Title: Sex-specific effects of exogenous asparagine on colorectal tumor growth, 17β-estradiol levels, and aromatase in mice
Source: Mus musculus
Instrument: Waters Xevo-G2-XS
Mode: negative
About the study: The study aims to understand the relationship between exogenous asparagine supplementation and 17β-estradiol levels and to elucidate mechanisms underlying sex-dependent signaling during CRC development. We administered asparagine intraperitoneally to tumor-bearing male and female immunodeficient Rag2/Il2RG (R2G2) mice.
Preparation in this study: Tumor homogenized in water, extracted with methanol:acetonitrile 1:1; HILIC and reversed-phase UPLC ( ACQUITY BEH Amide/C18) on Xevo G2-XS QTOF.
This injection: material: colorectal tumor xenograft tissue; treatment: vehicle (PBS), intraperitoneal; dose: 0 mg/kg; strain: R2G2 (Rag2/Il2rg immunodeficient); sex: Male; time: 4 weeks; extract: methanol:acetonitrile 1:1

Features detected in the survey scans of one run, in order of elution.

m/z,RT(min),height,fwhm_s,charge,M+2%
241.147,0.43,7.7e3,3,1,-
260.017,0.43,2.7e3,1,-,-
351.059,0.43,2.6e3,3,1,-
229.040,0.43,2.6e3,3,-,-
247.033,0.43,9.0e2,3,-,-
188.006,0.43,4.0e3,4,-,-
411.250,0.43,2.3e3,3,-,-
237.117,0.43,2.2e3,3,-,-
180.057,0.43,1.8e3,4,-,-
424.184,0.43,1.6e3,3,-,-
507.322,0.43,1.6e3,5,-,-
261.012,0.43,1.5e3,3,-,-
233.017,0.43,1.3e3,3,-,-
535.187,0.43,1.0e3,2,-,-
108.021,0.43,1.0e3,5,-,-
459.237,0.43,9.6e2,3,-,-
791.507,0.44,3.3e3,3,-,-
137.000,0.44,3.3e3,3,-,-
813.490,0.44,2.2e3,2,1,31
407.986,0.44,2.0e3,2,-,-
806.524,0.44,1.4e3,2,-,-
163.016,0.44,1.2e3,4,-,-
299.009,0.44,1.0e3,3,-,-
304.068,0.44,9.4e2,2,-,-
481.306,0.44,6.8e3,3,1,29
407.192,0.44,2.9e3,3,1,-
339.535,0.44,2.6e3,1,-,-
700.303,0.44,2.6e3,2,1,-
665.398,0.44,2.6e3,2,1,-
799.481,0.44,1.9e3,2,1,-
687.381,0.44,1.8e3,2,1,-
455.273,0.44,1.6e3,2,-,-
415.102,0.44,1.5e3,2,-,-
207.043,0.44,1.4e3,3,-,-
205.014,0.44,1.3e3,2,-,-
296.079,0.44,1.2e3,3,-,-
431.234,0.44,1.1e3,2,-,-
793.515,0.44,1.0e3,2,-,-
359.148,0.44,9.8e2,3,-,-
442.981,0.44,9.6e2,3,-,-
377.242,0.44,9.5e2,3,-,-
437.227,0.44,9.4e2,3,-,-
275.026,0.44,9.2e2,3,-,-
560.185,0.45,4.9e3,2,1,-
267.161,0.45,4.9e3,3,-,-
447.000,0.45,4.6e3,2,1,-
651.384,0.45,4.3e3,2,1,-
393.178,0.45,3.6e3,3,-,-
678.325,0.45,3.3e3,2,1,22
673.367,0.45,3.1e3,2,1,-
574.200,0.45,2.3e3,2,1,-
777.492,0.45,2.2e3,2,-,-
738.516,0.45,1.5e3,2,1,-
228.055,0.45,1.5e3,2,-,-
538.204,0.45,1.3e3,2,-,-
556.041,0.45,1.3e3,2,-,-
425.020,0.45,1.2e3,1,-,-
495.321,0.45,1.1e3,3,-,-
296.085,0.45,1.0e3,5,-,-
576.158,0.45,1.0e3,2,-,-
637.369,0.45,4.3e3,2,1,19
546.168,0.45,4.1e3,2,1,20
659.351,0.45,3.5e3,2,-,-
349.210,0.45,3.1e3,3,1,-
410.169,0.45,2.4e3,1,-,-
396.151,0.45,2.2e3,2,-,-
403.199,0.45,2.1e3,3,1,-
392.982,0.45,2.1e3,2,-,-
176.048,0.45,1.4e3,4,-,-
785.465,0.45,1.1e3,2,-,-
527.333,0.45,1.0e3,2,-,-
394.176,0.45,9.0e2,2,-,-
250.149,0.46,7.4e3,3,-,-
277.149,0.46,5.3e3,3,1,-
160.043,0.46,5.1e3,3,-,-
623.354,0.46,3.2e3,2,-,-
379.162,0.46,2.9e3,2,-,-
645.335,0.46,2.8e3,2,1,-
197.028,0.46,2.7e3,3,-,-
321.177,0.46,2.6e3,4,-,-
134.037,0.46,2.4e3,3,-,-
728.566,0.46,2.0e3,4,-,-
726.510,0.46,1.9e3,2,-,-
513.319,0.46,1.8e3,2,-,-
251.134,0.46,1.6e3,3,-,-
132.046,0.46,1.5e3,3,-,-
631.320,0.46,1.1e3,1,-,-
337.190,0.46,6.5e3,2,1,-
485.286,0.46,5.2e3,2,1,-
342.985,0.46,3.4e3,3,-,-
146.909,0.46,2.6e3,3,-,-
426.991,0.46,1.8e3,5,-,-
251.131,0.46,1.6e3,3,-,-
148.907,0.46,1.4e3,4,-,-
476.985,0.46,1.1e3,2,-,-
1191.944,0.47,3.0e3,2,1,101
1177.925,0.47,2.4e3,2,1,-
255.072,0.47,2.3e3,4,-,-
697.489,0.47,1.7e3,2,-,-
1175.908,0.47,1.5e3,2,-,-
